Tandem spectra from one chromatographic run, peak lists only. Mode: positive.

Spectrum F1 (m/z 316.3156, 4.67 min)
M/Z	rel_int
149.060	1.000
105.033	0.293
150.067	0.156
279.187	0.115
225.148	0.083
244.111	0.080
252.204	0.080
314.139	0.080
123.124	0.076
266.113	0.076
106.036	0.073
117.065	0.073
149.093	0.073
193.158	0.073
247.084	0.073
310.047	0.073
107.082	0.070
173.092	0.070
183.102	0.070
280.266	0.070
294.118	0.070
109.098	0.067

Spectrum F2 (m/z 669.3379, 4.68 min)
M/Z	rel_int
353.198	1.000
667.273	0.968
653.363	0.710
317.184	0.677
667.328	0.661
227.138	0.645
201.116	0.597
610.255	0.532
609.252	0.516
666.425	0.516
149.063	0.484
433.093	0.468
649.261	0.452
667.367	0.452
353.868	0.436
364.213	0.436
157.100	0.419
365.227	0.419
467.200	0.419
515.310	0.419
91.065	0.403
343.159	0.403

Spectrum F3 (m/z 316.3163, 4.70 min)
M/Z	rel_int
280.264	1.000
149.060	0.453
281.266	0.262
250.252	0.241
105.033	0.097
298.273	0.096
278.247	0.075
197.188	0.070
150.062	0.049
263.236	0.047
251.256	0.045
248.240	0.041
95.088	0.038
262.251	0.037
299.275	0.037
106.037	0.034
123.115	0.029
111.119	0.027
245.226	0.026
268.264	0.025
198.195	0.024
214.217	0.024

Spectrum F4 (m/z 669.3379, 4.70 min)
M/Z	rel_int
143.088	1.000
609.255	0.953
169.099	0.930
142.072	0.814
288.298	0.814
149.105	0.768
365.136	0.744
369.166	0.721
261.100	0.698
398.916	0.698
319.203	0.675
528.249	0.675
667.276	0.675
371.178	0.651
577.333	0.651
299.159	0.628
233.087	0.605
127.115	0.581
163.111	0.581
334.222	0.581
489.215	0.581
493.252	0.581

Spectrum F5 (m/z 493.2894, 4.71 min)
M/Z	rel_int
491.264	1.000
459.258	0.755
147.126	0.711
473.305	0.711
212.982	0.689
121.107	0.645
287.949	0.645
297.144	0.645
105.031	0.622
347.191	0.578
491.297	0.555
107.085	0.533
329.182	0.533
405.731	0.533
121.063	0.511
239.129	0.511
286.177	0.511
455.168	0.511
453.977	0.489
455.317	0.489
123.082	0.467
202.017	0.467

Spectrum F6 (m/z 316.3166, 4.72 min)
M/Z	rel_int
280.263	1.000
149.059	0.904
281.266	0.206
105.033	0.190
298.273	0.158
250.252	0.142
150.064	0.114
197.189	0.105
251.260	0.105
278.243	0.099
263.233	0.082
280.303	0.053
279.246	0.047
299.273	0.046
139.111	0.044
272.146	0.038
204.096	0.035
194.087	0.034
107.076	0.032
235.119	0.032
283.186	0.032
211.103	0.030

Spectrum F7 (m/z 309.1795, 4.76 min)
M/Z	rel_int
163.073	1.000
162.067	0.892
133.065	0.797
267.100	0.766
147.043	0.728
277.121	0.677
235.075	0.633
137.061	0.614
147.079	0.544
255.103	0.544
161.061	0.532
103.054	0.481
119.048	0.443
107.050	0.437
128.064	0.418
281.154	0.405
134.066	0.386
185.097	0.380
203.108	0.380
268.106	0.361
291.197	0.342
119.088	0.297

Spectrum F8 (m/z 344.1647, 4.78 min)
M/Z	rel_int
163.075	1.000
105.032	0.727
164.080	0.294
155.069	0.248
251.080	0.231
273.065	0.160
291.078	0.149
240.232	0.132
113.058	0.097
106.033	0.086
342.270	0.078
165.083	0.069
325.197	0.063
176.153	0.061
109.098	0.059
181.063	0.059
207.026	0.059
327.222	0.059
131.089	0.057
133.098	0.057
149.069	0.057
196.109	0.057

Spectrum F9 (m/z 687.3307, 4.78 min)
M/Z	rel_int
337.092	1.000
413.748	0.829
263.234	0.756
397.232	0.756
296.168	0.731
99.043	0.683
169.106	0.683
365.162	0.683
344.125	0.658
365.133	0.658
677.076	0.658
244.260	0.634
356.165	0.634
357.201	0.634
465.169	0.634
615.368	0.634
249.097	0.610
304.863	0.610
333.209	0.610
355.205	0.610
365.903	0.610
368.219	0.610

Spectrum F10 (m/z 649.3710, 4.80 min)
M/Z	rel_int
337.106	1.000
155.070	0.674
217.103	0.157
111.042	0.154
156.071	0.154
113.060	0.140
338.108	0.125
527.246	0.111
173.082	0.108
127.074	0.105
647.373	0.093
99.046	0.087
202.127	0.085
331.263	0.085
612.378	0.082
605.290	0.079
112.049	0.076
151.117	0.076
472.267	0.076
647.303	0.076
134.911	0.073
395.860	0.073

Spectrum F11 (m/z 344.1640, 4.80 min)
M/Z	rel_int
163.075	1.000
105.033	0.502
164.080	0.174
240.233	0.084
273.069	0.080
106.038	0.069
155.066	0.063
341.663	0.053
294.094	0.052
225.115	0.050
250.090	0.050
341.261	0.050
185.047	0.048
256.106	0.048
297.157	0.048
331.661	0.048
155.130	0.046
159.067	0.046
305.151	0.046
107.046	0.044
251.084	0.044
295.149	0.044

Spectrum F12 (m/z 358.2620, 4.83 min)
M/Z	rel_int
163.075	1.000
105.035	0.363
164.077	0.105
342.194	0.095
222.127	0.077
301.084	0.077
153.020	0.072
171.102	0.069
203.146	0.069
259.163	0.069
145.100	0.067
260.092	0.067
92.065	0.064
106.042	0.057
115.056	0.057
179.142	0.057
226.229	0.057
297.205	0.057
339.216	0.057
343.197	0.057
236.129	0.054
265.173	0.054

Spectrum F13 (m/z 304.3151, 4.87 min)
M/Z	rel_int
256.261	1.000
268.267	0.522
267.162	0.426
286.277	0.426
267.195	0.390
107.086	0.316
286.318	0.316
122.079	0.279
79.019	0.243
285.286	0.235
145.126	0.228
171.027	0.228
191.031	0.206
213.134	0.206
156.060	0.199
239.133	0.199
270.130	0.191
285.146	0.184
193.122	0.176
213.112	0.176
283.031	0.176
298.152	0.176

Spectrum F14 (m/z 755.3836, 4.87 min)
M/Z	rel_int
195.116	1.000
141.069	0.911
253.159	0.717
335.163	0.717
159.078	0.687
107.084	0.627
143.081	0.552
155.099	0.523
444.077	0.493
407.756	0.448
489.299	0.433
493.268	0.418
751.395	0.418
209.143	0.403
331.216	0.403
368.261	0.403
430.264	0.403
752.372	0.403
175.083	0.388
453.198	0.388
139.074	0.373
151.076	0.373

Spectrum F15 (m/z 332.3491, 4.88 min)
M/Z	rel_int
149.060	1.000
105.034	0.287
150.061	0.260
294.278	0.085
98.979	0.080
279.230	0.073
257.150	0.068
209.160	0.066
244.208	0.066
251.210	0.066
157.090	0.063
249.075	0.063
248.144	0.061
157.067	0.058
299.217	0.058
127.111	0.056
151.071	0.056
189.109	0.056
197.147	0.056
273.062	0.056
273.148	0.056
312.144	0.056

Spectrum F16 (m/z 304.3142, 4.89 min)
M/Z	rel_int
256.264	1.000
286.273	0.818
298.163	0.764
191.108	0.745
122.080	0.709
213.127	0.582
105.037	0.546
228.138	0.491
109.052	0.473
137.093	0.473
221.112	0.473
161.135	0.454
193.158	0.454
243.050	0.454
274.174	0.454
110.103	0.436
109.069	0.418
116.050	0.418
143.081	0.418
167.043	0.418
196.134	0.418
248.107	0.418

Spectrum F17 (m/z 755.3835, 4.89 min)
M/Z	rel_int
195.114	1.000
129.068	0.875
751.452	0.857
395.182	0.750
91.053	0.696
253.158	0.625
193.103	0.589
365.131	0.571
753.480	0.554
456.769	0.536
635.266	0.518
689.424	0.500
107.084	0.482
212.153	0.482
402.211	0.482
595.692	0.482
364.889	0.464
685.437	0.464
109.066	0.446
183.123	0.446
184.082	0.446
650.189	0.446

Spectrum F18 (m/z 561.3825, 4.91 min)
M/Z	rel_int
543.315	1.000
373.223	0.769
401.216	0.608
525.303	0.518
369.227	0.490
227.129	0.465
355.213	0.437
387.239	0.397
544.321	0.397
526.310	0.307
245.139	0.299
402.221	0.245
171.100	0.228
213.110	0.203
388.242	0.194
97.100	0.177
125.093	0.166
415.237	0.149
356.215	0.135
545.321	0.130
505.326	0.121
228.131	0.115

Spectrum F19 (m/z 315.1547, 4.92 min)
M/Z	rel_int
149.060	1.000
105.035	0.183
150.064	0.118
298.272	0.104
277.213	0.083
254.223	0.058
95.090	0.056
135.119	0.054
201.159	0.052
236.151	0.052
280.195	0.052
290.177	0.052
221.101	0.050
229.081	0.050
278.215	0.050
141.093	0.048
153.089	0.048
280.261	0.048
125.059	0.046
160.054	0.046
191.042	0.046
207.178	0.046

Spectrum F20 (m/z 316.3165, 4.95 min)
M/Z	rel_int
149.060	1.000
298.272	0.316
280.263	0.282
105.032	0.219
299.271	0.104
150.065	0.099
254.246	0.085
281.269	0.069
189.112	0.054
106.032	0.047
109.101	0.047
300.284	0.044
263.235	0.043
173.006	0.042
283.186	0.042
95.053	0.037
271.069	0.036
149.966	0.034
171.099	0.034
233.228	0.034
235.213	0.034
279.196	0.033

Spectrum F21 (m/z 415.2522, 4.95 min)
M/Z	rel_int
119.085	1.000
120.091	0.198
135.079	0.174
107.086	0.099
104.063	0.091
108.087	0.080
275.133	0.077
320.250	0.077
227.125	0.074
235.168	0.074
300.150	0.074
115.054	0.072
361.135	0.072
107.049	0.069
95.086	0.066
109.066	0.063
129.059	0.063
155.109	0.063
185.120	0.063
189.115	0.063
239.123	0.063
279.124	0.063

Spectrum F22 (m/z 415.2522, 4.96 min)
M/Z	rel_int
119.086	1.000
135.080	0.259
107.085	0.128
120.089	0.112
211.068	0.112
103.053	0.107
281.139	0.107
303.088	0.102
211.129	0.099
113.102	0.081
397.186	0.076
227.139	0.070
127.041	0.068
181.092	0.068
317.230	0.068
384.253	0.068
179.003	0.065
285.239	0.065
319.195	0.065
179.038	0.063
284.169	0.063
413.707	0.063

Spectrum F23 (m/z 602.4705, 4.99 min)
M/Z	rel_int
365.135	1.000
366.143	0.312
259.096	0.119
417.234	0.116
261.110	0.113
585.378	0.110
171.139	0.105
571.309	0.102
586.392	0.097
323.120	0.094
442.256	0.094
484.303	0.086
235.162	0.083
587.335	0.077
173.100	0.075
172.144	0.072
378.229	0.072
488.697	0.072
415.156	0.069
117.054	0.066
237.074	0.066
337.096	0.066

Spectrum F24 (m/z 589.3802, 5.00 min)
M/Z	rel_int
401.218	1.000
553.301	0.891
571.311	0.817
383.205	0.758
415.233	0.743
227.129	0.473
213.111	0.390
402.224	0.301
397.222	0.264
228.132	0.218
572.317	0.187
535.296	0.185
554.309	0.181
416.239	0.126
384.210	0.122
125.098	0.109
365.199	0.102
139.076	0.096
189.109	0.096
399.235	0.096
555.307	0.089
149.091	0.085

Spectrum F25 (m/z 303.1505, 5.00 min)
M/Z	rel_int
301.136	1.000
287.202	0.525
207.960	0.458
260.163	0.424
282.135	0.424
234.105	0.407
245.057	0.390
269.924	0.390
97.066	0.373
140.039	0.373
252.962	0.373
261.111	0.373
267.194	0.356
239.170	0.339
84.872	0.322
113.060	0.305

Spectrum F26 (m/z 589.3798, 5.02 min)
M/Z	rel_int
401.217	1.000
227.127	0.590
383.205	0.400
571.313	0.368
415.234	0.310
213.115	0.285
553.300	0.285
402.223	0.270
572.312	0.193
245.134	0.192
397.224	0.188
554.306	0.146
416.235	0.140
97.104	0.134
587.414	0.123
228.135	0.119
384.210	0.117
403.221	0.115
125.097	0.102
398.220	0.090
586.369	0.084
535.295	0.082

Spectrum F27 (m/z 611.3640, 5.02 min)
M/Z	rel_int
121.070	1.000
125.098	0.875
609.325	0.854
130.076	0.792
227.126	0.771
211.097	0.729
389.094	0.667
95.052	0.646
373.135	0.625
133.107	0.604
143.093	0.604
105.035	0.583
248.114	0.583
513.367	0.562
171.098	0.541
308.093	0.541
309.131	0.541
393.223	0.541
609.769	0.541
127.071	0.521
206.138	0.521
269.131	0.521

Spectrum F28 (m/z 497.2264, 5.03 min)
M/Z	rel_int
261.110	1.000
262.115	0.941
143.062	0.725
487.704	0.569
149.062	0.549
186.070	0.510
167.103	0.490
239.120	0.490
477.063	0.490
477.237	0.490
482.742	0.490
140.079	0.471
272.180	0.471
232.126	0.451
309.196	0.451
397.274	0.451
463.212	0.451
495.237	0.451
111.046	0.431
115.056	0.431
213.107	0.431
135.077	0.412

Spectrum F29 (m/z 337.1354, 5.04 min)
M/Z	rel_int
335.219	1.000
163.074	0.625
294.180	0.500
149.093	0.446
205.097	0.446
107.084	0.429
212.055	0.429
141.107	0.411
257.224	0.393
263.079	0.393
295.074	0.393
259.041	0.375
91.053	0.357
149.059	0.357
192.087	0.357
195.133	0.357
219.107	0.357
273.240	0.357
293.209	0.357
159.117	0.339
200.995	0.339
247.131	0.339

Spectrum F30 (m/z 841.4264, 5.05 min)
M/Z	rel_int
193.099	1.000
279.176	0.918
221.138	0.721
421.201	0.541
469.250	0.525
541.244	0.508
473.790	0.492
553.680	0.492
839.341	0.492
141.066	0.459
183.115	0.443
481.267	0.443
149.093	0.426
239.163	0.426
242.186	0.426
300.181	0.426
317.241	0.426
365.140	0.426
793.253	0.426
135.084	0.410
143.084	0.410
181.108	0.410

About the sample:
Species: Homo sapiens
Instrument: maXis
Study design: Skin swabs from two human subjects were collected over a grid of body sites and time points to map molecules across the skin surface. Beauty products, chemical standards, cosmetic ingredients, human cells and microbe extracts were run as references for molecular networking.
This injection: material: skin swab
Dataset: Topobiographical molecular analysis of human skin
